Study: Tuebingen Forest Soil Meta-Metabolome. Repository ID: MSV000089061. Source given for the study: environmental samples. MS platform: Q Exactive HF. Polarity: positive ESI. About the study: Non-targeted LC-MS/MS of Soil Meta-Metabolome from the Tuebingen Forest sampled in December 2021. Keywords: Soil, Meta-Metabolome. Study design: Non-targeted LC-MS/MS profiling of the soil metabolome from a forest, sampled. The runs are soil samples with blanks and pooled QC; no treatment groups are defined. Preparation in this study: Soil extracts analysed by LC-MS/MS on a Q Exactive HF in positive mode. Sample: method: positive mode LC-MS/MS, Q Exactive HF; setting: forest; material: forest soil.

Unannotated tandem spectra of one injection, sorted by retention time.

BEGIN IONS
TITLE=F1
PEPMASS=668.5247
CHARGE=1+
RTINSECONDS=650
57.071 119
60.045 15
71.086 11
74.097 999
75.100 42
81.071 11
89.060 14
95.086 25
191.180 21
211.149 16
253.195 31
279.232 11
299.203 28
300.203 12
301.213 18
319.224 114
320.230 17
373.234 89
END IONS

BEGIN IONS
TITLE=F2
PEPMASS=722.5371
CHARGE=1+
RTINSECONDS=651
57.071 110
58.066 29
74.061 31
74.097 999
75.100 75
95.086 36
100.076 24
109.101 28
116.070 41
121.101 30
145.101 33
191.180 108
217.096 98
236.148 58
253.195 28
299.200 142
300.203 35
655.372 42
END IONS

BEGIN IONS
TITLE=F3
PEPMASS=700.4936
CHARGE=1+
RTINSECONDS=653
57.071 107
60.045 30
74.097 999
75.100 46
89.060 54
90.977 49
133.086 24
158.964 35
187.112 37
191.179 35
226.951 81
253.195 136
254.198 29
282.281 18
299.201 18
313.215 32
315.195 68
316.200 19
END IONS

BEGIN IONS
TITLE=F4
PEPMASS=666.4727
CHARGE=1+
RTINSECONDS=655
57.071 105
74.097 999
75.100 41
95.086 35
109.102 44
133.101 31
155.085 33
159.117 45
173.133 26
191.179 47
211.148 85
253.195 268
254.198 60
271.205 102
299.200 180
300.204 39
311.293 25
317.211 31
END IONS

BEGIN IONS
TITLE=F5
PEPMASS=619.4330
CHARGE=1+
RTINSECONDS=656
57.071 70
74.097 664
75.100 23
81.070 21
95.086 27
109.101 31
133.101 19
135.117 18
173.132 22
191.179 53
211.148 28
253.195 37
299.200 19
319.224 770
320.227 175
321.182 32
321.231 19
619.433 999
END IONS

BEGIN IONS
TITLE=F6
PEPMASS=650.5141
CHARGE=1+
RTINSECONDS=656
57.071 114
74.097 999
75.100 43
95.086 16
109.101 14
145.101 39
147.117 16
153.091 25
187.111 31
191.179 14
253.194 14
282.279 16
283.206 36
287.106 14
299.200 337
301.216 21
358.120 115
373.143 157
END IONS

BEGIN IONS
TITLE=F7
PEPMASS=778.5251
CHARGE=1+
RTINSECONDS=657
57.071 151
74.097 999
75.100 43
95.086 29
133.101 29
191.180 68
269.151 36
401.246 46
429.239 45
461.270 47
477.300 108
478.301 39
501.299 26
583.378 205
584.381 95
658.422 347
659.426 174
660.432 52
END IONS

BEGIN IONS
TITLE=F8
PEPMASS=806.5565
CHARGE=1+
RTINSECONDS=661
57.071 146
74.097 999
75.100 47
191.179 50
226.952 40
269.154 58
401.250 83
429.243 79
461.270 69
475.286 44
477.298 169
478.306 81
501.300 42
583.378 320
584.382 157
658.423 531
659.424 318
660.424 62
END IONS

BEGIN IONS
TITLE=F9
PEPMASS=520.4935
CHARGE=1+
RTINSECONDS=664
51.915 10
57.071 117
58.065 28
58.068 12
71.086 24
74.097 999
75.100 45
85.102 17
89.060 40
218.769 54
270.315 47
296.331 11
298.347 28
318.114 11
END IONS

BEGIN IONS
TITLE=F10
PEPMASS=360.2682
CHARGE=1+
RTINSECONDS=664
57.071 13
73.029 20
74.097 85
89.060 29
90.064 11
90.977 999
158.964 345
174.076 15
226.951 37
360.268 614
END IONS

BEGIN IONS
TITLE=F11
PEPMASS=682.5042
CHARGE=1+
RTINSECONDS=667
57.071 116
60.045 21
73.047 22
74.097 999
75.100 46
91.058 23
95.086 21
109.102 19
173.132 16
191.179 37
211.148 23
253.195 159
254.197 33
282.278 14
313.215 28
359.029 21
494.304 17
534.371 25
END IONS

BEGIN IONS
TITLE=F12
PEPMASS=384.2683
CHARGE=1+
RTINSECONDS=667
57.071 21
74.097 130
178.024 15
252.819 16
384.268 999
END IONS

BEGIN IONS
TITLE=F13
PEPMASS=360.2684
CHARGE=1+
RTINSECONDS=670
57.071 11
73.029 22
74.097 65
89.060 27
90.977 999
158.964 346
217.852 36
217.878 16
226.952 42
360.269 692
END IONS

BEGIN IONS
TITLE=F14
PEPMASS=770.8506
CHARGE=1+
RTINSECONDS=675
57.071 150
71.086 38
74.097 897
75.100 39
90.977 630
95.086 65
105.001 36
121.102 36
123.117 44
129.988 45
135.117 36
158.964 522
191.179 122
217.967 170
226.951 999
227.955 54
303.339 35
362.923 89
END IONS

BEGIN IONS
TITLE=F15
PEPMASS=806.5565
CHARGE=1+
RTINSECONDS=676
57.071 139
74.097 999
90.977 89
129.987 89
191.180 68
217.791 101
226.951 104
265.962 91
401.248 92
429.243 95
461.271 104
477.298 179
478.303 76
583.379 340
584.379 170
658.423 712
659.425 359
660.430 70
END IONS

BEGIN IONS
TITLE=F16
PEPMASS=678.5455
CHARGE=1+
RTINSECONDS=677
57.071 123
74.097 999
75.100 42
81.070 15
95.086 21
107.086 12
121.101 17
135.117 10
145.101 31
191.179 72
253.195 33
299.200 211
300.204 66
301.209 12
303.326 20
END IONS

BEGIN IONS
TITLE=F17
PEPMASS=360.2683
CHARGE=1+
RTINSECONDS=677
73.029 12
74.097 39
89.060 15
90.977 999
158.964 291
226.952 38
360.269 277
END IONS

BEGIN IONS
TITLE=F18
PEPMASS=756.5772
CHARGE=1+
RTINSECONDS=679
57.034 21
57.071 120
73.047 24
74.097 999
75.100 47
85.029 14
91.057 23
95.085 16
100.076 13
113.060 15
167.055 20
191.179 33
239.093 14
299.061 40
359.029 19
671.522 183
672.523 51
684.550 42
END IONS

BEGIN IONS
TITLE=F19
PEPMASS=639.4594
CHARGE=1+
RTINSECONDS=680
57.071 137
72.045 46
74.097 999
74.975 35
89.060 34
95.086 49
109.101 47
191.179 226
223.848 43
283.262 82
299.197 53
301.213 268
302.217 57
311.293 67
312.296 41
315.230 133
316.230 64
639.461 171
END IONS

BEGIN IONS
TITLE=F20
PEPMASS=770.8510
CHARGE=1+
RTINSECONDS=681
57.071 99
71.086 28
74.097 587
90.977 573
95.085 27
105.001 31
109.101 27
135.117 22
158.964 622
173.132 25
191.179 63
226.951 999
227.955 38
294.937 52
303.341 32
362.924 84
430.916 24
551.160 21
END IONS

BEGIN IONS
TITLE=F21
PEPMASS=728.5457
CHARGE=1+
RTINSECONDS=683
57.071 131
58.066 37
69.070 32
71.086 32
74.097 999
75.100 41
81.070 27
95.086 30
100.076 34
107.086 20
109.101 37
121.101 23
129.988 22
135.117 26
167.071 20
191.179 127
285.184 73
346.214 23
END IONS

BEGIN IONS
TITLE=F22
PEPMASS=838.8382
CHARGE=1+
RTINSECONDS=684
69.070 37
74.097 633
81.070 32
90.977 494
95.086 48
97.101 32
133.101 32
135.117 34
158.964 523
191.180 63
226.925 32
226.951 999
226.977 35
227.955 41
294.940 63
303.342 34
362.925 164
430.912 48
END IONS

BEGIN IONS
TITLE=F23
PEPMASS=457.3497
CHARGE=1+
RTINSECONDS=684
57.071 46
62.087 34
74.097 328
90.977 67
129.988 70
149.995 40
232.146 39
397.053 36
439.235 43
457.352 999
END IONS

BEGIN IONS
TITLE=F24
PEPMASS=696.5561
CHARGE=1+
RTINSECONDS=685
57.071 147
60.045 38
74.097 999
75.100 44
81.070 26
83.086 25
95.086 57
123.117 27
135.117 29
163.148 26
191.180 127
192.182 24
211.148 56
253.195 182
254.197 38
289.252 31
299.200 141
307.262 24
END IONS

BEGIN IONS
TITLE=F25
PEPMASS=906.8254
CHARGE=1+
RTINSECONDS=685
73.047 28
74.097 528
75.100 30
90.977 376
95.086 45
100.076 34
109.102 39
129.988 32
158.964 419
191.179 56
226.951 999
227.955 40
265.963 49
294.939 54
303.333 65
362.927 196
430.912 57
591.540 32
END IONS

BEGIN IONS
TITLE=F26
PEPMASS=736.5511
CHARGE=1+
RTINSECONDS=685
57.071 122
58.066 54
59.074 17
60.081 19
74.097 999
75.100 44
144.102 48
211.148 22
236.149 308
237.152 39
253.195 163
254.198 42
313.216 46
456.368 35
474.378 101
475.382 31
480.368 17
498.378 36
END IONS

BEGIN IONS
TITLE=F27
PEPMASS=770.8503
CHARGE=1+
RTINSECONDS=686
57.071 88
69.071 23
71.086 30
74.097 474
75.100 25
81.070 30
83.086 24
90.977 731
129.987 24
158.964 569
191.179 51
226.951 999
226.977 38
227.954 55
265.961 28
294.940 27
303.331 43
362.925 120
END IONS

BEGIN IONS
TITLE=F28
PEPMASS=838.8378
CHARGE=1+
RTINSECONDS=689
67.055 24
69.070 25
74.097 410
75.100 19
81.070 43
90.977 505
95.086 45
109.101 38
129.988 32
158.964 587
191.179 50
220.231 39
226.951 999
226.977 28
227.953 39
294.940 58
362.927 155
430.912 64
END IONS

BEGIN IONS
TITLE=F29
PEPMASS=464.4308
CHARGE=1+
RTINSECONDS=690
57.071 99
74.097 999
75.100 44
85.122 24
89.060 105
133.086 38
183.008 23
216.779 45
216.805 164
303.335 55
330.706 21
END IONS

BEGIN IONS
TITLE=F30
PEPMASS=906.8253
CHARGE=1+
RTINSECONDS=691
74.097 436
81.070 33
90.977 425
95.086 38
129.988 31
135.117 26
158.964 471
191.180 55
216.954 78
216.981 98
226.951 999
226.977 34
265.962 33
294.939 37
303.320 30
362.926 184
430.911 73
705.173 25
END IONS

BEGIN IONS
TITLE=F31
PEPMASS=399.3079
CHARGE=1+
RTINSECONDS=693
62.982 275
73.029 60
74.097 214
85.998 76
90.977 445
129.988 999
155.807 22
158.964 93
197.975 112
265.963 27
311.295 35
365.348 22
399.309 507
END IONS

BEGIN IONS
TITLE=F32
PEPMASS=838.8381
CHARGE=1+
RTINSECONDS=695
74.097 326
75.100 16
79.055 15
81.070 22
90.977 498
95.086 24
107.085 18
121.101 16
129.989 20
158.964 540
191.179 38
226.951 999
227.954 40
294.939 50
303.325 28
362.926 199
373.232 18
430.913 43
END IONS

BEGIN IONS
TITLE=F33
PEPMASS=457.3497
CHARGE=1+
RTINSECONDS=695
57.071 41
62.884 28
62.982 33
74.097 331
90.977 38
129.987 74
184.889 51
216.775 69
216.801 260
229.790 33
243.069 34
303.312 34
303.344 70
457.351 999
END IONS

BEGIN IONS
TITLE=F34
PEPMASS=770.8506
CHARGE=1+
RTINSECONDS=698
57.071 69
74.097 248
75.100 20
90.977 728
95.086 22
105.000 17
129.987 33
158.964 668
159.968 19
191.180 31
226.925 18
226.951 999
226.977 33
227.956 37
265.961 22
294.939 38
303.314 31
362.925 80
END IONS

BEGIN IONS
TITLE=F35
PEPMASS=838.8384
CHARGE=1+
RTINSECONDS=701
59.050 28
74.097 233
81.071 21
90.977 480
121.101 18
123.116 18
129.987 18
158.964 524
159.967 20
191.179 27
226.951 999
227.955 53
265.961 28
294.938 50
303.310 28
303.348 23
362.925 166
430.910 45
END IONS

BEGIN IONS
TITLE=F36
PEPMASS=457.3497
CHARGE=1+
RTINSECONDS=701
64.978 37
66.021 30
74.097 390
80.948 36
90.977 78
101.974 31
129.988 83
184.889 69
216.950 81
216.976 206
252.875 46
303.335 76
457.352 999
END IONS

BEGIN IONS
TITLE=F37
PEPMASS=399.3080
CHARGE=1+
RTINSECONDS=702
57.070 24
62.982 211
73.029 41
74.097 174
85.998 57
90.977 455
104.119 21
129.988 999
134.098 19
158.964 136
197.974 125
311.295 28
399.310 515
END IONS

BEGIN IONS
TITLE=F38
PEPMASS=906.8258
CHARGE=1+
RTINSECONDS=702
74.097 264
79.055 20
81.070 18
90.977 503
95.086 19
109.102 23
129.988 19
158.964 513
191.179 39
216.854 159
226.951 999
226.978 31
227.955 27
265.961 25
294.939 32
303.341 27
362.926 210
430.913 72
END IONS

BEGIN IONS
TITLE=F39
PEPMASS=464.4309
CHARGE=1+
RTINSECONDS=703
57.071 102
74.097 999
89.060 112
90.977 32
102.988 23
133.086 47
346.984 27
396.694 23
461.356 26
END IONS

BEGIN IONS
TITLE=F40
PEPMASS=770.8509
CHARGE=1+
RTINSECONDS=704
57.071 37
69.070 15
71.086 16
74.097 189
90.977 671
95.086 20
109.101 14
129.988 23
147.116 11
158.964 618
191.179 15
226.951 999
227.955 48
228.954 15
294.938 36
303.331 45
362.926 87
612.444 12
END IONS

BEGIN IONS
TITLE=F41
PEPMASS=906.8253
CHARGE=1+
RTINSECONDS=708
74.097 195
90.977 449
95.086 17
129.988 23
158.964 482
159.968 18
191.179 36
216.836 70
216.862 53
226.951 999
226.977 32
226.989 17
227.953 34
265.962 18
294.938 44
303.325 21
362.926 217
430.914 66
END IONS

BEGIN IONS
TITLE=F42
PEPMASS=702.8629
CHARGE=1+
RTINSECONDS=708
57.070 22
74.097 134
89.060 97
90.977 734
95.086 12
129.988 16
133.086 42
158.964 617
159.967 21
191.179 29
217.183 65
226.925 14
226.951 999
227.955 62
228.955 15
294.939 36
303.345 11
362.926 53
END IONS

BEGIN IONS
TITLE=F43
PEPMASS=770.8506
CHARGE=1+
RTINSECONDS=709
57.070 27
74.097 182
90.977 737
92.919 11
95.086 15
105.000 14
129.987 22
158.964 665
159.967 27
168.021 11
191.178 23
226.951 999
226.974 21
227.954 39
228.956 15
294.939 48
362.926 106
430.909 24
END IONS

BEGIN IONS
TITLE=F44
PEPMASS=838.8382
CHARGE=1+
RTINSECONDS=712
59.050 14
74.097 175
90.977 483
95.086 17
129.987 17
158.964 532
159.968 14
191.179 24
226.951 999
227.955 44
228.956 13
235.206 11
265.962 20
294.939 67
362.926 160
363.932 15
430.914 54
573.046 13
END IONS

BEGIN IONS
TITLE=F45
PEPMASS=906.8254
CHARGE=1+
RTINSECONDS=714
74.097 156
81.070 15
90.977 472
95.086 17
109.101 19
129.988 23
158.964 495
159.968 18
191.179 21
216.839 78
216.864 22
226.951 999
227.954 48
265.962 31
294.939 41
303.344 21
362.926 206
430.913 60
END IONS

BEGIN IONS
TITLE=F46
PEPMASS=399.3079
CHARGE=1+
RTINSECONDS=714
62.982 261
73.029 36
74.097 145
85.998 78
90.977 437
129.988 999
147.042 19
158.964 118
159.078 23
197.975 132
311.292 24
399.308 543
END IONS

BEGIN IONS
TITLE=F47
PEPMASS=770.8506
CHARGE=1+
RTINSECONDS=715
57.071 27
74.097 100
90.977 597
129.987 17
158.964 530
191.179 18
226.951 999
227.955 42
228.955 11
294.940 42
303.330 10
362.926 94
363.933 11
END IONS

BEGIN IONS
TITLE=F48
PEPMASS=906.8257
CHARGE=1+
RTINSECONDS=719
74.097 142
81.070 17
90.977 443
95.086 14
109.101 16
121.100 12
158.964 463
191.179 19
216.846 102
226.951 999
226.972 19
227.953 32
265.961 14
294.938 67
301.093 12
303.330 24
362.926 185
430.914 57
END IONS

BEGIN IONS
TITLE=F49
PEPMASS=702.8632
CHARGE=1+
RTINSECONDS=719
57.071 15
74.097 86
89.060 77
90.977 720
129.988 15
133.086 26
158.964 601
159.967 17
191.180 32
217.760 21
226.951 999
227.956 42
228.956 13
294.939 27
362.927 61
END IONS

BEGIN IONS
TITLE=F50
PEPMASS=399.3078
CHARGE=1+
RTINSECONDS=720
62.982 232
64.978 18
73.029 49
74.097 149
85.998 66
90.977 416
129.988 999
158.964 108
197.975 102
198.954 18
265.962 24
399.308 570
END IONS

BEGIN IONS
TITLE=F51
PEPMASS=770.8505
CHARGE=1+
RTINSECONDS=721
57.070 25
74.097 82
90.977 607
91.980 11
129.988 12
158.964 550
159.967 17
191.178 13
216.876 61
226.951 999
227.955 39
265.962 15
294.938 37
303.336 16
362.926 96
END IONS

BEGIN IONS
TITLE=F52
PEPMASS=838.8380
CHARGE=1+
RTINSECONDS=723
74.097 120
81.070 13
90.977 457
129.988 16
158.964 487
159.967 15
226.951 999
227.955 43
265.962 11
294.939 44
362.926 156
430.913 49
END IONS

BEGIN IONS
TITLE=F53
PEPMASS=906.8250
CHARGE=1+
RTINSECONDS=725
74.097 121
90.977 421
109.102 11
129.988 16
158.964 481
191.179 15
217.764 14
226.951 999
227.954 45
265.964 12
294.938 44
303.328 17
362.926 208
363.928 15
430.914 76
END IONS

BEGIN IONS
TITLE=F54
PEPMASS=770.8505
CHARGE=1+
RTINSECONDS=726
57.071 15
74.097 65
90.977 645
95.086 13
129.988 16
158.964 588
159.967 13
191.179 19
216.764 29
216.792 33
226.951 999
227.955 38
228.955 14
265.961 12
294.939 43
303.341 12
362.926 108
430.913 14
END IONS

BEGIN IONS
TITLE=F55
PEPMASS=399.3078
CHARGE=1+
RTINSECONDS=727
62.982 256
73.029 42
74.097 133
85.998 65
90.977 436
129.988 999
158.964 110
197.975 107
265.964 28
311.295 22
399.309 577
END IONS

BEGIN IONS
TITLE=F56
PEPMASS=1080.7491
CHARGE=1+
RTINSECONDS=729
90.977 74
129.988 70
211.111 86
225.127 119
226.951 178
227.143 73
252.150 72
253.158 421
254.162 83
265.962 111
267.174 999
268.180 389
269.189 295
327.195 80
328.202 77
329.211 205
597.392 275
598.398 140
END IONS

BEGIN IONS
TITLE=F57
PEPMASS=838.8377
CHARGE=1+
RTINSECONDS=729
74.097 89
81.070 10
90.977 525
129.988 20
158.964 502
159.967 13
191.178 15
226.925 15
226.951 999
227.955 37
265.961 14
294.939 59
362.926 182
363.928 13
430.912 47
END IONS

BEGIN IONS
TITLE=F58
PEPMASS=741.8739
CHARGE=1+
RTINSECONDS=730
57.071 64
58.066 58
62.982 153
74.097 434
85.998 49
90.977 752
129.988 999
158.964 547
191.179 104
197.975 249
198.958 59
217.895 86
217.921 177
226.951 693
265.962 978
266.965 60
299.198 47
303.318 71
END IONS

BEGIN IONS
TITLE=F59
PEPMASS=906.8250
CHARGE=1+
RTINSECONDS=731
74.097 106
81.070 16
90.977 453
158.964 465
159.967 15
191.179 19
226.951 999
227.955 39
228.956 11
234.026 11
265.962 16
294.939 58
303.350 13
362.926 187
363.931 12
430.914 85
431.913 13
577.190 12
END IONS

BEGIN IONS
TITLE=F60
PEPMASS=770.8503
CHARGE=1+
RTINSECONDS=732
57.070 17
74.097 59
81.071 11
90.977 640
129.987 13
158.964 594
159.968 18
191.179 14
226.951 999
227.955 43
228.956 14
294.938 35
362.926 110
430.911 17
END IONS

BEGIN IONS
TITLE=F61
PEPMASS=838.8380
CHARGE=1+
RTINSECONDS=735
74.097 92
90.977 494
129.988 12
158.964 501
226.951 999
227.955 39
228.955 14
265.962 14
294.939 55
362.926 174
363.930 14
430.913 43
537.765 10
END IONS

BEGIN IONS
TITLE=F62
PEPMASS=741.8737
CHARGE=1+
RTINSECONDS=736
57.071 54
62.982 106
74.097 355
85.998 50
90.977 701
93.070 39
95.086 44
129.988 999
158.964 513
171.137 51
191.179 117
197.975 239
226.951 666
265.962 914
266.965 67
303.335 47
306.161 41
427.917 42
END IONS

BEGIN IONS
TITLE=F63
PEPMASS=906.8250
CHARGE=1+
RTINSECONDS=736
74.097 105
81.070 12
90.977 479
158.964 509
159.966 13
216.833 51
216.859 33
226.924 17
226.951 999
226.973 20
227.954 38
294.938 54
303.318 13
362.875 11
362.926 214
363.927 14
430.914 80
492.151 13
END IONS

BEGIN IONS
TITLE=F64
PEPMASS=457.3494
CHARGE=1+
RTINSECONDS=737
51.916 24
71.900 25
74.097 212
90.977 53
91.918 30
121.101 26
129.987 65
184.889 64
252.876 40
350.797 24
457.352 999
END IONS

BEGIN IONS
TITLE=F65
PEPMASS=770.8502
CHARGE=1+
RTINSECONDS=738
57.070 13
74.097 53
90.977 690
91.980 13
129.987 10
158.964 621
159.967 14
219.138 17
219.163 11
226.951 999
227.955 40
228.955 12
294.938 35
362.926 98
430.913 13
END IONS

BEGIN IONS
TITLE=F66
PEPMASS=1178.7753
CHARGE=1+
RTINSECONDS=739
90.977 225
93.070 16
107.086 20
109.101 20
129.988 23
158.964 355
191.179 16
226.951 999
226.977 31
227.954 46
265.962 30
294.939 47
362.926 270
363.929 21
430.913 258
431.914 16
498.903 63
566.885 37
END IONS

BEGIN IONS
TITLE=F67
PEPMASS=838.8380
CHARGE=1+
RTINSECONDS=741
74.097 67
90.977 521
109.102 11
129.987 16
158.964 545
191.179 11
226.925 17
226.951 999
227.955 42
228.957 18
265.963 13
294.940 46
362.926 180
430.912 52
END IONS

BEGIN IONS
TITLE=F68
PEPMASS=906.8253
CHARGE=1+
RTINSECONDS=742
74.097 90
90.977 448
129.988 14
158.964 474
159.967 13
191.180 12
226.951 999
227.955 40
265.964 12
294.938 55
303.317 14
362.926 199
430.913 68
END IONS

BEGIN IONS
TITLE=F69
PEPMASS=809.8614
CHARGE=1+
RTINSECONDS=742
57.071 97
62.982 112
71.022 55
74.097 498
81.070 55
90.977 668
129.988 956
158.964 624
197.975 217
217.761 105
226.927 76
226.951 874
265.933 65
265.962 999
303.330 75
362.924 82
401.936 78
440.006 52
END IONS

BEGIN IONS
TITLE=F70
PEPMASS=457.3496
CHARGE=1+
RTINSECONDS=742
57.071 30
64.978 29
67.947 26
74.097 222
80.948 29
89.060 25
90.977 49
129.988 61
177.980 24
184.890 72
328.752 22
457.352 999
END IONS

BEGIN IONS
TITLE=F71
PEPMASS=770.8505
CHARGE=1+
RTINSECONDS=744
57.071 12
74.097 43
90.977 642
91.981 11
129.987 11
158.964 599
159.967 17
219.145 28
226.951 999
227.955 43
228.956 17
294.939 29
362.925 84
430.915 18
END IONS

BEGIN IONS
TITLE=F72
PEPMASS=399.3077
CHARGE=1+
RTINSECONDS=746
62.982 229
73.029 35
74.097 100
85.998 94
89.060 23
90.977 462
129.988 999
158.964 80
197.975 121
198.956 23
202.105 20
217.162 38
217.187 116
265.961 38
292.044 19
311.295 30
353.307 19
399.309 594
END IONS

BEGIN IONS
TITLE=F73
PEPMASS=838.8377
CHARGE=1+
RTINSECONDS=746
74.097 65
90.977 466
129.987 13
158.964 498
159.967 11
226.951 999
227.955 38
228.955 12
294.938 45
362.926 165
430.913 52
END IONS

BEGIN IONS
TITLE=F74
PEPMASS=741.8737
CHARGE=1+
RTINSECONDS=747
57.070 80
62.982 110
74.097 295
90.977 664
95.086 42
98.075 37
129.988 999
158.964 612
191.179 106
197.975 293
198.955 42
226.951 665
265.962 857
266.963 76
299.201 64
303.328 88
330.769 44
444.402 45
END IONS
